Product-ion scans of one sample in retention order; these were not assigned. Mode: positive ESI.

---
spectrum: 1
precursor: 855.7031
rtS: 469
ms2:
  97.0677: 9
  118.0550: 8
  124.9765: 9
  125.0032: 10
  133.0062: 6
  184.0500: 100
  185.0548: 12
  185.0754: 6
  186.0531: 12
  196.8413: 7
  313.2637: 6
  327.9391: 6
  352.0071: 6
  385.2632: 6
  387.2441: 9
  394.8786: 6
  402.8229: 7
  454.1223: 7
  465.0708: 6
  479.3259: 8
  490.7087: 7
  508.8940: 7
  529.7455: 6
  556.0543: 7
  560.1987: 8
  574.4995: 8
  577.5040: 9
  631.7899: 8
  673.6284: 6
  674.6348: 6
  717.5959: 7
  719.4556: 7
  850.6558: 6
  851.7462: 7
  852.6862: 7
  853.7017: 9

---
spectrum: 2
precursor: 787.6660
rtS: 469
ms2:
  72.0062: 8
  95.0455: 8
  97.0627: 9
  111.0851: 10
  129.0572: 9
  140.0452: 9
  166.0308: 9
  175.9299: 10
  184.0502: 99
  186.0585: 9
  204.1805: 8
  231.0021: 12
  265.2382: 9
  308.1405: 9
  339.2823: 14
  341.2894: 9
  352.2724: 22
  354.2823: 14
  380.8394: 10
  391.3036: 10
  392.8664: 9
  399.0493: 10
  488.8081: 9
  558.7563: 10
  587.5377: 8
  587.6919: 8
  603.5316: 23
  604.5396: 15
  604.7925: 9
  605.5438: 100
  605.6386: 10
  606.5466: 30
  633.0447: 8
  671.5709: 10
  676.4949: 8
  726.8005: 8

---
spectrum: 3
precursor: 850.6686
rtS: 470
ms2:
  124.9653: 10
  146.9520: 11
  184.0501: 100
  185.0509: 10
  186.0497: 11
  194.2500: 9
  204.0595: 9
  216.9010: 10
  231.0836: 15
  242.0793: 10
  244.0723: 12
  274.0723: 9
  294.8716: 9
  313.3832: 10
  366.1367: 11
  390.2817: 9
  404.0006: 9
  531.8051: 10
  557.8354: 11
  567.2038: 10
  570.7317: 11
  580.0828: 11
  596.7089: 10
  600.5952: 12
  605.5720: 13
  624.7737: 10
  650.5089: 9
  656.9232: 9
  661.6191: 14
  666.5729: 11
  727.7759: 9
  747.4764: 10
  766.6086: 15
  780.5415: 11
  807.9785: 18
  844.7806: 11

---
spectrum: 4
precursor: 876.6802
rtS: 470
ms2:
  184.0508: 100
  184.0849: 15
  185.0591: 8
  198.0705: 9
  216.8981: 10
  265.2481: 9
  273.9834: 8
  276.9961: 9
  292.0856: 10
  304.8791: 9
  324.1124: 12
  347.8641: 11
  356.2043: 9
  378.1940: 11
  500.1776: 11
  501.9442: 8
  536.5202: 10
  544.6689: 8
  581.5057: 9
  604.5967: 9
  605.5363: 10
  615.7335: 9
  619.6514: 9
  669.7073: 12
  673.9170: 9
  689.6266: 12
  690.6365: 9
  691.6085: 12
  696.6469: 8
  702.7571: 8
  772.6087: 10
  772.8408: 9
  835.6763: 9
  868.5245: 10
  873.6348: 8
  876.6747: 13

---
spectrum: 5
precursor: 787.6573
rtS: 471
ms2:
  86.0617: 20
  87.9998: 12
  97.0646: 11
  124.9675: 7
  179.1539: 8
  184.0512: 100
  185.0526: 7
  226.9317: 9
  233.1159: 8
  265.2339: 10
  278.1255: 7
  282.2620: 11
  307.2894: 8
  325.9798: 7
  328.2846: 8
  339.2780: 7
  341.3044: 15
  352.2629: 11
  363.2817: 8
  412.7463: 8
  447.1548: 7
  457.6664: 8
  526.3329: 7
  532.1501: 9
  533.4028: 8
  538.9312: 7
  557.5960: 8
  596.1069: 9
  603.5287: 10
  605.5475: 87
  609.9265: 7
  628.6406: 7
  643.5107: 8
  650.7777: 10
  654.7393: 9
  728.7844: 7

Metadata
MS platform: maXis
Run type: pooled QC
Method: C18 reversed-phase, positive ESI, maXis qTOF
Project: Cross Sectional CF Sputum Samples
